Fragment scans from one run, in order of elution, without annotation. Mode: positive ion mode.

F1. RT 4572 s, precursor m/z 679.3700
dominant, over 60% | 662.5416	661.5876
minor, 5 to 25% | 647.8487	646.6446	644.1290	637.8651	635.7474	623.4141	619.8241	603.7727	583.6946	569.4811	567.3735	553.5705	549.4859	537.6905	495.2935	427.1629	395.4604	353.3587	342.3439	318.2543	311.2638	287.1382	251.2639	228.1738	213.1313	145.0070

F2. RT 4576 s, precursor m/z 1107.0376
dominant, over 60% | 833.8776	805.7317
major, 25 to 60% | 861.7560	791.6161	777.8090	721.7003	693.6713	665.6713	479.5423	451.4886
minor, 5 to 25% | 1089.2324	931.8193	917.9545	903.9895	889.8977	875.8320	847.7747	819.8130	763.7314	749.7631	707.7774	651.5688	507.5339	465.5628	423.4529	409.4731	381.4154	325.3685

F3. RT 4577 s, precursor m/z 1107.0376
dominant, over 60% | 861.9346	833.9548
major, 25 to 60% | 889.9883	847.9275	805.8064	749.7704	721.6552	693.6674	665.6456	479.6674	451.4859
minor, 5 to 25% | 931.7603	917.8486	904.0045	876.0045	819.8394	791.8165	777.8651	763.7979	735.8486	707.7574	679.7411	637.5708	465.7724	423.5052	409.4988	395.4406	381.4037

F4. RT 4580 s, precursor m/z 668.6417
dominant, over 60% | 651.4822	650.6060	369.4490
major, 25 to 60% | 659.8319	623.4595	416.1341
minor, 5 to 25% | 641.9522	639.5912	634.4554	633.4835	624.5889	622.3582	619.6611	612.6335	610.7126	580.6235	558.6785	553.6332	552.9560	542.8564	535.4457	507.5699	506.5206	479.6776	462.4905	415.1825	383.3634	310.2590

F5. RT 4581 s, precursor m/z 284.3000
dominant, over 60% | 267.2219
major, 25 to 60% | 266.2087	249.2749	248.2452
minor, 5 to 25% | 256.2812	158.1449
trace, up to 5% | 247.2831	214.1082	213.1676	200.2503	199.1895	192.1893	178.1551	171.1919	170.0805	152.0870	143.0780	142.0816	136.0654	88.0999

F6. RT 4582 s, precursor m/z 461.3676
dominant, over 60% | 303.1743	289.1231
major, 25 to 60% | 443.4071	321.1938	307.1342	155.0344	141.0325	99.0951
minor, 5 to 25% | 433.3252	425.3108	302.3608	167.0348	149.0221	113.0831	83.1179
trace, up to 5% | 446.3215	444.3073	426.1324	419.4755	385.2223	337.0072	286.8187	211.0768	97.0750

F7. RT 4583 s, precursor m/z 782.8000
dominant, over 60% | 509.5256	480.5107	452.5132	424.4417	396.4240
major, 25 to 60% | 764.7491	537.6240	523.5040	508.6844	495.5278	479.5090	451.4823	423.4807	369.3803	367.3862	340.4207	339.3199	312.2724	311.2852
minor, 5 to 25% | 765.8445	565.5944	564.2883	551.5839	536.9302	494.5274	439.4917	438.4940	326.3737

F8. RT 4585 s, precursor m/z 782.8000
dominant, over 60% | 509.5487
major, 25 to 60% | 537.5314	523.5332	508.6607	481.5691	480.5265	479.4683	453.5064	452.5296	425.3750	424.4774	396.3989	395.3818	368.2858	367.4083	340.3466	339.3680	312.2950
minor, 5 to 25% | 764.7904	536.6277	507.5292	495.5514	466.4418	423.3840	369.3770	341.3421	313.2493	311.3472

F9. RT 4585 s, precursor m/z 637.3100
dominant, over 60% | 581.2492
major, 25 to 60% | 637.3118
minor, 5 to 25% | 525.1854	393.0904

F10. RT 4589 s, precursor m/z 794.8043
dominant, over 60% | 507.5509	479.5721	451.4894	423.4513	409.4322	381.4014	353.3982
major, 25 to 60% | 535.5945	523.5796	521.5469	437.5222	395.4427
minor, 5 to 25% | 777.8048	776.7379	563.7519	551.6461	549.6071	522.6701	465.5635	367.3907	325.3835	297.3699
trace, up to 5% | 759.7208	653.5504	577.6462	550.5698	537.7905	495.4579

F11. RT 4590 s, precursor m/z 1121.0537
dominant, over 60% | 875.9003	847.8954	833.7866	819.7943	791.8378	735.6898	707.6860	679.6437	507.5967	479.5209	451.4064
major, 25 to 60% | 1103.1929	931.9062	917.8877	903.9233	889.9763	861.8004	805.8613	777.8376	763.6591	749.6868	721.7295	651.6228	423.4346	409.3877	395.3792	367.3709	353.3957

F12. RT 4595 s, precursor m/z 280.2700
dominant, over 60% | 280.2667
major, 25 to 60% | 263.2397	245.2291
minor, 5 to 25% | 165.1655	123.1181	109.1024	95.0866
trace, up to 5% | 221.2288	198.1876	184.1714	179.1813	175.1500	170.1558	163.1500	161.1342	156.1401	151.1498	149.1340	147.1184	142.1242	137.1339	135.1183	133.1027	128.1083	121.1024	114.0925	100.0768	97.1022

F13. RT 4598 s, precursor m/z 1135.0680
dominant, over 60% | 861.8737	833.8938
major, 25 to 60% | 889.9707	749.7815
minor, 5 to 25% | 932.0050	917.9816	904.0192	875.8445	847.9001	819.8867	805.8055	791.7782	777.8014	763.7827	735.8461	721.7383	707.7596	693.7249	507.5270	493.5738	479.5841	465.4891	451.5431	437.5124	423.5051	395.4567	367.3490	325.3347

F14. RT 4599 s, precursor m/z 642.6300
dominant, over 60% | 156.1402
major, 25 to 60% | 623.8933	598.5398	555.3511	419.2944	346.7282	309.7547	306.1325	300.0932	206.8814	193.1956	187.9371	180.8865	180.0830	128.9825	92.0331

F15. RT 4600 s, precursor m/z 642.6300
dominant, over 60% | 625.6450
major, 25 to 60% | 624.4805
minor, 5 to 25% | 633.5305	601.3401	582.6770	572.9045	527.5963	513.4908	448.4018	432.8423	389.1206	355.3674	333.2632	241.1418	196.0068	195.0111	163.2140	151.1244
trace, up to 5% | 596.6075	579.6877	497.5029	429.1913	424.2683	395.8385	321.3096	309.3716	300.2383	167.0197

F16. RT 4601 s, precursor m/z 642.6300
dominant, over 60% | 625.6450	624.7332
minor, 5 to 25% | 607.5345	606.7238	600.6730	586.6203	585.3750	584.6542	583.4904	572.5457	571.3510	569.5009	568.5723	559.5483	532.6058	515.5905	514.3726	496.5518	492.3895	477.3599	469.7745	391.1069	389.8715	385.3568	378.2924	336.2862	286.2514	195.0824

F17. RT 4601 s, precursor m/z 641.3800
dominant, over 60% | 254.8669	123.1183	111.1187	95.0866
major, 25 to 60% | 504.9719	444.3994	273.1871	272.9427	267.1328	227.0546	207.2270	159.0012	130.0758

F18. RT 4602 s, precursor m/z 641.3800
dominant, over 60% | 624.4142	623.6460	195.0980
major, 25 to 60% | 585.6184	584.7076	557.7700	545.6052
minor, 5 to 25% | 622.6675	605.8227	603.9563	599.8029	581.8174	553.5231	546.6403	529.7201	526.3893	514.5219	497.5735	447.4522	388.1674	375.4239	371.1905	340.1410	335.3832	325.2006	295.3447	286.1184	267.2084

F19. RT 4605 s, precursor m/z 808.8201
dominant, over 60% | 451.5092	423.4361
major, 25 to 60% | 479.5667	395.4104	367.4341
minor, 5 to 25% | 792.0023	790.6411	549.6736	537.5605	535.6881	521.6399	509.5476	507.5640	493.4911	465.5344	437.4621	409.4928	339.3263	311.3060
trace, up to 5% | 791.2892	565.6716	563.6941	551.6980	523.6367	381.3748	353.3254

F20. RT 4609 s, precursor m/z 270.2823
dominant, over 60% | 158.1280
major, 25 to 60% | 253.1860	252.1552
minor, 5 to 25% | 238.1646	224.2215	210.1310	195.2499
trace, up to 5% | 254.0071	241.9937	235.2251	234.2545	228.2104	226.1060	199.1737	159.1085	150.0015	144.1501	137.1613

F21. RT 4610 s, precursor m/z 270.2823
dominant, over 60% | 158.1200
major, 25 to 60% | 252.1879
minor, 5 to 25% | 253.0496	238.2953	234.2288	195.1242	159.1205
trace, up to 5% | 240.0664	235.2892	228.0790	225.1469	224.2375	216.1781	212.1579	210.0392	198.2092	170.0274	153.0663	140.0876	135.1400

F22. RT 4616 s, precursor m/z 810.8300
dominant, over 60% | 537.6536	452.4665	425.4453	424.4268
major, 25 to 60% | 792.8883	551.5229	509.6874	508.5830	453.5572	451.4744	423.4803	396.4457	368.3763	367.3260
minor, 5 to 25% | 793.9047	565.5886	536.7267	523.6062	495.5989	494.5797	479.5561	466.5472	397.4168	395.4356	369.3640	354.3899	340.3402	339.3393

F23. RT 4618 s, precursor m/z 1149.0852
dominant, over 60% | 875.8782	847.9095	763.6793	451.4718
major, 25 to 60% | 917.8268	903.9796	889.9113	861.9225	833.9396	819.8719	805.8236	791.8030	777.8082	735.7870	707.7109	679.6427	507.6195	479.5759	423.4420
minor, 5 to 25% | 1131.5530	946.0438	931.7739	749.8241	721.7743	651.7090	535.6512	367.4529	325.3284

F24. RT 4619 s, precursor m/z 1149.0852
dominant, over 60% | 847.8169	763.7441	735.7716	707.6370
major, 25 to 60% | 903.9109	889.9658	875.9564	861.9255	834.0667	819.9130	791.8853	777.8491	679.6428	507.5039	479.5229	395.4085
minor, 5 to 25% | 1131.2681	959.9519	932.0011	918.0731	805.8540	791.2269	749.7603	721.7678	693.7405	535.6421	437.6675	353.4089

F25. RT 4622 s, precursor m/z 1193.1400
dominant, over 60% | 891.8894
major, 25 to 60% | 919.9227	890.8962
minor, 5 to 25% | 918.9215	889.9395
trace, up to 5% | 917.9586

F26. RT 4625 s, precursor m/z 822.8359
dominant, over 60% | 507.5936	479.5566	451.4946	437.4975	423.4808	409.4647	381.4195
major, 25 to 60% | 551.5680	549.6476	535.7217	493.6028	465.5240	395.4267	353.4315
minor, 5 to 25% | 805.7430	804.6367	577.5267	563.5763	523.5729	521.6441	367.3670	325.3962
trace, up to 5% | 788.0060	579.6283	565.6033	550.7783	508.5520

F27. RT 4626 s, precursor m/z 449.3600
dominant, over 60% | 431.4106	291.1836	290.1348	142.0974	141.1183
major, 25 to 60% | 309.1850	308.2001	289.1961	99.1320	85.0935
minor, 5 to 25% | 433.8766	432.3256	430.7041	413.3458	403.4302	395.4028	392.9332	391.3669	389.1389	307.2867	281.3409	279.3279	214.1068	149.0240	143.1241
trace, up to 5% | 368.3992	168.0171	147.1364

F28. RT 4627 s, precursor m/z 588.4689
dominant, over 60% | 580.4570	561.3981	532.3286	461.7348	421.3580	359.8198	239.1804	129.1574	109.1024	108.0078	99.8987

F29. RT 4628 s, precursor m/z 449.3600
dominant, over 60% | 431.3889	291.1184	290.1519	141.0233
major, 25 to 60% | 389.1320	308.2778	289.0498	142.0781
minor, 5 to 25% | 432.3016	417.7819	413.3908	407.4073	393.0850	337.1843	309.1927	149.0832	143.0250	99.0884
trace, up to 5% | 420.4503	406.4685	385.3969	375.1830	277.2737	249.1861	207.1907	179.1334	167.1720	137.0266

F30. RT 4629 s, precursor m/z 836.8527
dominant, over 60% | 451.4695
major, 25 to 60% | 563.6196	535.6149	507.5810	395.4812	367.4200
minor, 5 to 25% | 819.9092	818.9191	577.7368	565.5265	551.6843	549.6630	537.5537	521.7589	493.6519	465.5433	437.5096	381.4454
trace, up to 5% | 801.8406	774.4103	753.6489	731.8373	591.5699	584.3074	564.5966	536.6544	329.0231	311.3856

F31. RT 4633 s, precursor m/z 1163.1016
dominant, over 60% | 890.0098	861.8694
minor, 5 to 25% | 932.0140	917.9568	903.9319	875.9260	833.8916	819.8051	805.8456	791.7704	777.8173	749.7166	721.7487	693.7612	507.5775	479.6571	423.4390
trace, up to 5% | 1145.3578	974.0830	946.0859	763.6395	735.8024	493.5580	465.5126	409.4591	367.4361	353.3690	325.3107

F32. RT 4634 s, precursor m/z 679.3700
dominant, over 60% | 662.5954
major, 25 to 60% | 661.5232	623.6522
minor, 5 to 25% | 647.6136	645.5327	643.6287	636.5285	598.7239	588.0360	567.4553	566.7195	561.5366	553.7230	519.4468	507.6661	429.7271	423.3831	409.6701	407.3143	391.4042	377.6688	339.3356	297.2921	289.3440	266.1969	253.1960	151.1380	143.1186

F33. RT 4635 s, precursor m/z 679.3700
dominant, over 60% | 662.5659	661.7260	623.5106
major, 25 to 60% | 660.9933
minor, 5 to 25% | 663.2383	645.8071	643.7327	638.6783	630.3082	622.6245	619.4169	598.5411	567.3086	555.2899	540.8371	539.7116	537.6233	525.3248	524.1775	510.7487	493.5946	485.5147	479.4516	451.4406	437.4151	424.4254	359.1819	159.2021

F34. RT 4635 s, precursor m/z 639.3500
dominant, over 60% | 583.2540
major, 25 to 60% | 582.2507	527.1910
minor, 5 to 25% | 526.1885	433.1605	395.0982	394.0951
trace, up to 5% | 627.9885	354.7761	338.0262	337.0244	331.1314	221.0657	153.8642	126.8953	123.1167	104.9728	90.8636

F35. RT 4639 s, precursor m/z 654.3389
dominant, over 60% | 613.1472	601.6388	592.1186	581.2484	542.6965	483.3991	464.0497	393.4704	340.3127	319.0731	262.1841	178.9227	91.9231

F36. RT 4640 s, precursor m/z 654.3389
dominant, over 60% | 637.2946
minor, 5 to 25% | 638.0770
trace, up to 5% | 635.7571	598.2492

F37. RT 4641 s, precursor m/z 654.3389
dominant, over 60% | 637.3756
minor, 5 to 25% | 636.6274
trace, up to 5% | 638.1788	635.7794	619.5319	598.3267	373.3452

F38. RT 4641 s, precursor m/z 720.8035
dominant, over 60% | 184.0756
major, 25 to 60% | 614.7762	484.4149	398.1480	386.9266	383.4145	377.0736	223.1291	173.9855	102.9036

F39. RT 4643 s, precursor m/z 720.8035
dominant, over 60% | 703.8500
major, 25 to 60% | 720.7928
minor, 5 to 25% | 702.6749
trace, up to 5% | 704.5588	692.8433	684.7456	620.6808	485.3922

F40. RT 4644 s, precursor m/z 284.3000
dominant, over 60% | 267.2481
major, 25 to 60% | 266.2368	249.2296
minor, 5 to 25% | 248.2108	158.2039
trace, up to 5% | 265.3276	242.2489	224.1783	214.1303	200.2136	186.2154	171.1785	170.0947	164.1579	156.1210	142.1209	138.0611	137.0985	127.1158	125.1353	123.1144	116.1479	115.1480	114.1319	111.1329

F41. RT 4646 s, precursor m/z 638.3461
dominant, over 60% | 582.2542
minor, 5 to 25% | 621.3845	582.9949	581.3002
trace, up to 5% | 620.4651	526.2694

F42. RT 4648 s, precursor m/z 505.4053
dominant, over 60% | 488.3162	487.4641
minor, 5 to 25% | 497.2412	478.1237	459.4283	397.1145
trace, up to 5% | 488.9491	470.3008	469.4884	463.3656	460.4108	458.2959	454.5103	449.4488	447.2895	446.2240	435.4457	385.3531	281.2141	253.1796	235.2725	223.1408	209.2369	203.2496	195.0624	183.0389	179.0558	108.0734

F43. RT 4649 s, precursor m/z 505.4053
dominant, over 60% | 488.3707	487.4470
minor, 5 to 25% | 478.3823	469.4724
trace, up to 5% | 489.1785	472.4232	450.3278	449.4095	447.4868	435.1688	412.1231	393.3203	377.3568	373.3017	361.2057	355.3279	331.3164	299.2568	285.7750	263.1949	261.2610	242.2579	237.0693	223.1777	207.2217	195.1470	142.0687	135.1021

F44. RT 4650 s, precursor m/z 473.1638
dominant, over 60% | 237.0583
minor, 5 to 25% | 455.5135	195.0576
trace, up to 5% | 456.3739	443.3109	437.4140	417.4106	413.2984	279.1426

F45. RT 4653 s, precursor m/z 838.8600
dominant, over 60% | 480.5004	453.4361	452.4501	451.4173	424.4331
major, 25 to 60% | 565.5468	537.5762	509.5956	507.5269	481.4929	479.5699	425.4355	396.3276	395.3476	368.3685
minor, 5 to 25% | 821.7395	791.5906	551.5624	536.6190	523.6575	522.6791	494.5888	467.4628	466.5299	397.4398	369.3581	367.4377	340.3384

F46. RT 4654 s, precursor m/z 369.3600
dominant, over 60% | 287.3124	259.2118	243.1911	233.2472	203.1300	161.1689
major, 25 to 60% | 351.2555	285.2698	273.2573	257.2590	217.2321	215.2084	205.2273	189.2002	175.2224	149.1562	147.1294	135.1416
minor, 5 to 25% | 327.1431	313.3805	299.2810	271.3004	261.2575	245.2772	231.2755	177.2248	165.1968	163.2119

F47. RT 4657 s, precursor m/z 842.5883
dominant, over 60% | 825.0240	823.9493
minor, 5 to 25% | 825.8734	814.4038	806.9968	798.7893	797.8708	771.4167	769.8179	744.8561	690.0980	583.5934	525.4485	478.4085	474.7874	443.2062	395.4856	375.3323	270.9072	184.1508
trace, up to 5% | 779.9030

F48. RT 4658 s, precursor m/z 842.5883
dominant, over 60% | 824.9343	823.9409
minor, 5 to 25% | 806.0940	798.9506	796.9641	787.0710	783.0189	772.9639	767.8953	730.8434	697.8276	673.6742	578.5565	457.4527	423.4152
trace, up to 5% | 825.9354	806.9004	778.3417	750.9969	741.7845

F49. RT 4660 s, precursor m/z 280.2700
dominant, over 60% | 280.2669
major, 25 to 60% | 263.2400	245.2293
minor, 5 to 25% | 165.1658	109.1025	95.0867
trace, up to 5% | 221.2291	198.1877	189.1657	184.1717	179.1817	175.1501	170.1558	163.1501	161.1345	156.1402	151.1499	149.1342	147.1185	142.1243	137.1340	135.1184	133.1029	128.1085	123.1183	121.1026	114.0927	97.1024

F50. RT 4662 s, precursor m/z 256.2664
dominant, over 60% | 238.1073
major, 25 to 60% | 239.1909	196.1664
minor, 5 to 25% | 229.1415	224.2086	221.1406	220.1393	210.1246	192.1873	187.0815	179.9066	173.9035	172.0479	141.1169	135.8425	130.1217	112.1324	102.1327
trace, up to 5% | 239.8712	212.2054	200.2186	184.2379	178.1615	168.1157	152.9525	143.1020	140.1695	57.0799

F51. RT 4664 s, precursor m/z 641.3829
dominant, over 60% | 623.5442	195.0001
major, 25 to 60% | 624.4284	585.4836
minor, 5 to 25% | 622.5107	607.6313	606.2341	600.7332	598.3024	570.5981	569.3773	529.5263	525.5355	497.3867	494.8460	482.7271	473.7456	451.0668	440.3841	433.4032	432.5152	411.4351	283.3220	249.2360	193.1263
trace, up to 5% | 518.0338	461.2802	369.3869

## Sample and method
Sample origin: Mus musculus
Mass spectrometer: LTQ Orbitrap Velos
Preparation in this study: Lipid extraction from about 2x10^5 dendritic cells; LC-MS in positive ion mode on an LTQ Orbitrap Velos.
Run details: treatment: West Nile virus wild type (WNV-NY); method: lipidomics, positive mode, LTQ Orbitrap Velos; time: 4 h; material: dendritic cells
Project: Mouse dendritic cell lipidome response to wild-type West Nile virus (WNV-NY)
